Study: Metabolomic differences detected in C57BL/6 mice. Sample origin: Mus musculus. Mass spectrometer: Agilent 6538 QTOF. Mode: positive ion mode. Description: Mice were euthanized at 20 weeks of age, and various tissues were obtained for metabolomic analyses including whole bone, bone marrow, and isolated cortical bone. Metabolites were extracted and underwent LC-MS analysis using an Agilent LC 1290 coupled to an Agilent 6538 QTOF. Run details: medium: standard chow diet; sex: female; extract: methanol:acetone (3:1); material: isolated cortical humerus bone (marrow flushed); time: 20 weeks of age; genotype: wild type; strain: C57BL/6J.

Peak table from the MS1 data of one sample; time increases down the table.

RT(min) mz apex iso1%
7.16 141.953 4.1e3 -
7.16 634.331 2.0e3 -
7.16 633.333 1.4e3 74
7.18 236.076 4.6e3 -
7.18 260.656 1.3e3 -
7.18 158.066 1.3e3 -
7.20 195.924 4.8e3 -
7.20 250.873 1.9e3 -
7.20 180.904 1.5e3 -
7.23 198.121 3.3e3 -
7.23 197.920 2.3e3 -
7.23 133.036 1.5e3 -
7.23 144.977 1.2e3 -
7.23 227.158 1.1e3 -
7.23 290.801 1.1e3 -
7.25 146.064 3.1e3 -
7.25 154.129 2.5e3 -
7.25 289.155 1.8e3 -
7.25 248.855 1.2e3 -
7.25 171.146 1.1e3 -
7.27 117.957 3.2e3 -
7.27 184.902 1.3e3 -
7.27 262.129 1.2e3 -
7.29 116.947 3.3e3 -
7.29 221.102 1.2e3 -
7.32 193.923 5.8e3 -
7.32 214.136 4.2e3 -
7.32 139.984 2.1e3 -
7.32 440.564 1.1e3 -
7.34 439.900 4.7e3 -
7.34 645.875 2.7e3 -
7.36 116.069 2.3e3 -
7.36 129.929 1.6e3 -
7.41 147.087 6.7e3 -
7.41 166.128 4.5e3 -
7.41 177.918 2.1e3 -
7.41 172.130 1.7e3 -
7.41 140.919 1.2e3 -
7.43 213.861 1.5e3 -
7.45 141.957 4.8e3 -
7.45 112.046 1.7e3 -
7.50 139.104 4.4e3 -
7.50 217.097 4.2e3 -
7.50 166.133 4.1e3 -
7.50 138.965 1.4e3 -
7.50 101.114 1.2e3 -
7.52 670.365 5.3e3 57
7.52 454.572 4.6e3 58
7.54 220.880 2.6e3 -
7.57 175.118 5.0e3 -
7.57 160.947 2.8e3 -
7.57 232.886 1.9e3 -
7.57 222.859 1.5e3 -
7.59 161.101 1.6e3 -
7.61 123.962 5.6e3 -
7.61 142.974 5.3e3 -
7.61 217.103 4.6e3 -
7.61 130.998 1.9e3 -
7.61 222.854 1.7e3 -
7.61 285.276 1.5e3 -
7.61 289.155 1.4e3 -
7.61 192.859 1.2e3 -
7.64 413.261 2.0e3 -
7.64 140.915 1.9e3 -
7.64 250.873 1.5e3 -
7.66 194.932 1.5e3 -
7.68 115.960 6.4e3 -
7.68 195.924 2.5e3 -
7.68 234.902 2.0e3 -
7.68 272.873 1.6e3 -
7.70 121.964 1.9e3 -
7.73 469.252 4.3e3 -
7.73 692.378 3.1e3 76
7.73 201.883 2.5e3 -
7.73 246.857 1.9e3 -
7.75 132.063 1.8e3 -
7.75 150.933 1.4e3 -
7.75 308.841 1.1e3 -
7.77 111.943 6.7e3 -
7.77 115.975 5.6e3 -
7.77 285.271 1.3e3 -
7.77 226.948 1.2e3 -
7.79 193.923 3.9e3 -
7.79 177.955 2.3e3 -
7.79 140.919 1.8e3 -
7.79 179.909 1.3e3 -
7.82 161.106 1.4e3 -
7.82 300.868 1.2e3 -
7.84 295.990 1.3e3 -
7.84 151.935 1.2e3 -
7.84 324.886 1.2e3 -
7.84 292.875 1.2e3 -
7.86 221.874 1.8e3 -
7.89 223.030 5.8e3 -
7.89 483.927 3.6e3 -
7.89 322.946 2.8e3 -
7.89 323.971 1.8e3 -
7.89 129.929 1.5e3 -
7.89 239.998 1.4e3 -
7.89 328.891 1.4e3 -
7.89 151.126 1.3e3 -
7.89 380.985 1.1e3 -
7.91 161.101 1.8e3 -
7.91 484.256 1.5e3 -
7.91 238.846 1.4e3 -
7.91 467.039 1.3e3 -
7.91 306.980 1.3e3 -
7.91 329.990 1.2e3 -
7.91 308.847 1.2e3 -
7.93 204.884 5.0e3 -
7.93 192.864 2.2e3 -
7.93 220.984 1.6e3 -
7.93 132.075 1.3e3 -
7.93 101.058 1.2e3 -
7.93 224.956 1.2e3 -
7.93 439.039 1.2e3 -
7.93 201.049 1.1e3 -
7.95 254.965 4.0e3 -
7.95 130.084 3.8e3 -
7.95 336.969 2.4e3 -
7.95 149.935 2.2e3 -
7.95 208.986 2.1e3 -
7.95 198.125 2.1e3 -
7.95 280.020 1.9e3 -
7.95 260.981 1.5e3 -
7.95 426.150 1.5e3 -
7.95 339.938 1.4e3 -
7.95 289.119 1.4e3 -
7.95 176.889 1.2e3 -
7.95 296.954 1.2e3 -
7.98 178.884 3.3e3 -
7.98 226.158 2.0e3 -
7.98 195.924 1.6e3 -
7.98 374.920 1.3e3 -
7.98 390.885 1.1e3 -
8.00 141.953 5.9e3 -
8.00 338.919 2.3e3 -
8.00 206.885 1.8e3 -
8.00 358.953 1.2e3 -
8.02 125.984 3.6e3 -
8.02 272.827 1.6e3 -
8.02 238.852 1.5e3 -
8.02 352.942 1.5e3 -
8.04 156.074 3.5e3 -
8.04 190.846 1.6e3 -
8.04 159.965 1.6e3 -
8.04 170.087 1.3e3 -
8.04 283.874 1.3e3 -
8.07 195.929 2.2e3 -
8.07 243.893 1.4e3 -
8.07 334.841 1.3e3 -
8.07 304.832 1.2e3 -
8.09 498.938 2.9e3 -
8.09 305.148 1.7e3 -
8.11 111.943 5.7e3 -
8.11 139.100 2.8e3 -
8.11 150.929 1.5e3 -
8.11 179.909 1.4e3 -
8.13 109.073 2.5e3 -
8.18 140.915 2.7e3 -
8.18 116.951 2.5e3 -
8.18 215.119 2.0e3 -
8.20 292.869 1.4e3 -
8.20 132.099 1.3e3 -
8.23 143.995 5.3e3 -
8.23 285.271 1.3e3 -
8.23 308.841 1.1e3 -
8.25 161.977 2.3e3 -
8.25 256.902 2.3e3 -
8.25 197.891 2.1e3 -
8.25 226.948 1.9e3 -
8.25 189.134 1.3e3 -
8.25 266.886 1.3e3 -
8.27 513.271 2.5e3 114
8.27 140.919 2.3e3 -
8.27 210.850 1.3e3 -
8.29 166.133 2.7e3 -
8.29 318.871 2.0e3 -
8.29 111.073 1.7e3 -
8.29 150.933 1.6e3 -
8.32 132.928 1.5e3 -
8.32 296.289 1.1e3 -
8.34 305.154 1.6e3 -
8.34 176.141 1.1e3 -
8.36 220.880 4.1e3 -
8.36 116.947 3.1e3 -
8.36 295.147 2.3e3 -
8.36 353.263 1.3e3 -
8.41 205.905 3.2e3 -
8.41 195.924 1.9e3 -
8.41 194.879 1.5e3 -
8.43 162.916 4.4e3 -
8.43 288.918 2.0e3 -
8.43 138.965 1.6e3 -
8.45 111.940 6.0e3 -
8.45 120.968 5.4e3 -
8.45 527.951 3.2e3 68
8.45 161.101 1.6e3 -
8.45 151.126 1.4e3 -
8.45 334.841 1.3e3 -
8.45 298.875 1.2e3 -
8.45 206.885 1.2e3 -
8.48 174.874 4.2e3 -
8.48 245.133 1.5e3 -
8.48 191.072 1.3e3 -
8.48 269.032 1.2e3 -
8.50 282.856 1.6e3 -
8.52 107.947 6.2e3 -
8.52 139.100 3.0e3 -
8.52 146.077 1.4e3 -
8.54 216.918 1.3e3 -
8.57 186.898 1.2e3 -
8.59 217.103 5.3e3 -
8.59 305.154 1.9e3 -
8.61 232.886 2.0e3 -
8.61 158.946 1.6e3 -
8.61 222.854 1.3e3 -
8.61 266.988 1.2e3 -
8.63 236.851 3.3e3 -
8.63 542.627 2.1e3 -
8.63 146.897 1.2e3 -
8.66 152.901 5.9e3 -
8.66 104.954 1.9e3 -
8.66 198.121 1.7e3 -
8.66 151.935 1.2e3 -
8.66 323.221 1.2e3 -
8.68 140.915 2.5e3 -
8.68 285.000 1.7e3 -
8.68 161.106 1.4e3 -
8.68 132.063 1.4e3 -
8.68 324.886 1.2e3 -
8.68 283.874 1.1e3 -
8.70 123.962 6.0e3 -
8.70 111.943 5.2e3 -
8.70 238.997 1.7e3 -
8.70 189.134 1.1e3 -
8.73 120.964 5.7e3 -
8.73 291.015 1.3e3 -
8.75 110.941 4.7e3 -
8.75 295.147 1.8e3 -
8.75 335.860 1.1e3 -
8.77 104.951 1.9e3 -
8.77 216.918 1.3e3 -
8.79 132.899 1.6e3 -
8.79 308.841 1.2e3 -
8.82 139.104 3.2e3 -
8.82 198.125 1.3e3 -
8.84 272.873 1.4e3 -
8.84 213.881 1.4e3 -
8.88 111.940 5.0e3 -
8.91 115.956 6.0e3 -
8.91 231.905 3.9e3 -
8.91 166.128 2.6e3 -
8.91 126.093 1.4e3 -
8.91 353.263 1.3e3 -
8.93 571.976 2.8e3 -
8.95 160.982 3.6e3 -
8.95 266.886 1.2e3 -
8.95 334.841 1.1e3 -
8.97 175.915 5.6e3 -
8.97 155.900 1.5e3 -
9.00 161.101 1.3e3 -
9.00 267.113 1.2e3 -
9.02 108.957 6.5e3 -
9.02 107.965 4.3e3 -
9.02 142.970 3.3e3 -
9.02 128.956 2.6e3 -
9.02 158.959 1.8e3 -
9.04 215.119 1.5e3 -
9.07 126.089 1.6e3 -
9.09 305.154 2.3e3 -
9.09 232.886 1.4e3 -
9.09 334.847 1.4e3 -
9.09 194.932 1.3e3 -
9.11 111.943 4.7e3 -
9.11 104.954 1.9e3 -
9.11 106.062 1.1e3 -
9.16 234.902 2.2e3 -
9.16 146.077 1.4e3 -
9.18 192.864 1.5e3 -
9.20 141.957 4.4e3 -
9.20 111.940 4.1e3 -
9.20 133.072 1.5e3 -
9.20 285.276 1.5e3 -
9.20 197.891 1.3e3 -
9.22 172.861 2.0e3 -
9.25 258.107 3.7e3 -
9.25 139.984 1.3e3 -
9.25 113.105 1.1e3 -
9.27 123.962 5.1e3 -
9.27 184.070 1.2e3 -
9.29 221.015 1.1e3 -
9.32 280.084 3.2e3 -
9.32 215.119 1.9e3 -
9.32 195.924 1.7e3 -
9.32 259.108 1.3e3 -
9.34 120.968 6.1e3 -
9.36 193.928 4.5e3 -
9.36 157.895 1.2e3 -
9.38 107.947 5.6e3 -
9.38 116.106 1.6e3 -
9.38 241.882 1.4e3 -
9.41 226.948 2.0e3 -
9.41 283.874 1.3e3 -
9.41 353.263 1.1e3 -
9.43 111.943 5.1e3 -
9.45 111.940 5.7e3 -
9.45 246.857 1.8e3 -
9.45 158.959 1.7e3 -
9.45 308.841 1.2e3 -
9.47 116.970 1.7e3 -
9.47 161.101 1.7e3 -
9.52 194.879 1.1e3 -
9.54 182.958 1.4e3 -
9.54 116.102 1.4e3 -
9.57 139.100 2.1e3 -
9.59 132.063 1.3e3 -
9.59 289.155 1.2e3 -
9.61 134.891 6.4e3 -
9.63 177.955 1.8e3 -
9.66 126.961 4.9e3 -
9.68 195.929 1.7e3 -
9.68 237.869 1.3e3 -
9.68 116.106 1.3e3 -
9.70 285.271 1.5e3 -
9.75 141.957 5.2e3 -
9.75 142.974 4.7e3 -
9.75 282.856 1.3e3 -
9.75 250.873 1.3e3 -
9.77 111.943 3.9e3 -
9.77 262.918 1.7e3 -
9.77 198.125 1.4e3 -
9.79 109.073 1.4e3 -
9.81 120.968 5.3e3 -
9.81 285.276 1.7e3 -
9.81 194.932 1.4e3 -
9.81 191.933 1.2e3 -
9.81 259.108 1.1e3 -
9.84 213.881 1.7e3 -
9.84 243.888 1.4e3 -
9.84 245.095 1.1e3 -
9.86 226.948 1.8e3 -
9.86 272.873 1.3e3 -
9.88 126.961 4.9e3 -
9.88 190.846 1.4e3 -
9.88 197.891 1.1e3 -
9.91 115.956 4.1e3 -
9.93 245.133 1.9e3 -
9.93 140.919 1.8e3 -
9.95 132.063 1.3e3 -
9.97 146.077 1.2e3 -
10.00 141.953 4.2e3 -
10.02 248.893 2.5e3 -
10.02 149.935 1.1e3 -
10.04 107.947 4.0e3 -
10.04 139.100 2.5e3 -
10.04 285.271 1.7e3 -
10.04 193.159 1.3e3 -
10.06 139.104 2.3e3 -
10.09 130.155 2.7e3 -
10.11 161.977 1.5e3 -
10.16 213.886 2.2e3 -
10.18 193.923 3.6e3 -
10.18 166.128 2.3e3 -
10.18 161.106 1.6e3 -
10.18 305.154 1.6e3 -
10.25 198.121 1.6e3 -
10.25 289.155 1.4e3 -
10.27 221.874 1.7e3 -
10.27 144.927 1.2e3 -
10.29 157.891 1.1e3 -
10.31 194.932 1.3e3 -
10.34 319.219 1.3e3 -
10.34 116.102 1.2e3 -
10.36 190.846 1.5e3 -
10.38 177.955 1.5e3 -
10.38 318.871 1.4e3 -
10.38 161.106 1.3e3 -
10.43 193.928 3.4e3 -
10.43 213.881 1.5e3 -
10.45 108.077 4.1e3 -
10.45 111.943 3.9e3 -
10.45 126.089 1.7e3 -
10.45 221.874 1.6e3 -
10.45 250.174 1.3e3 -
10.45 267.119 1.2e3 -
10.45 180.904 1.1e3 -
10.47 241.877 2.3e3 -
10.47 166.133 1.8e3 -
10.47 288.918 1.5e3 -
10.47 116.970 1.1e3 -
10.50 115.960 3.6e3 -
10.50 172.856 1.6e3 -
10.52 128.960 2.0e3 -
10.56 108.957 4.6e3 -
10.56 204.884 2.4e3 -
10.61 285.276 1.7e3 -
10.61 198.125 1.2e3 -
10.63 226.948 1.9e3 -
10.63 241.882 1.6e3 -
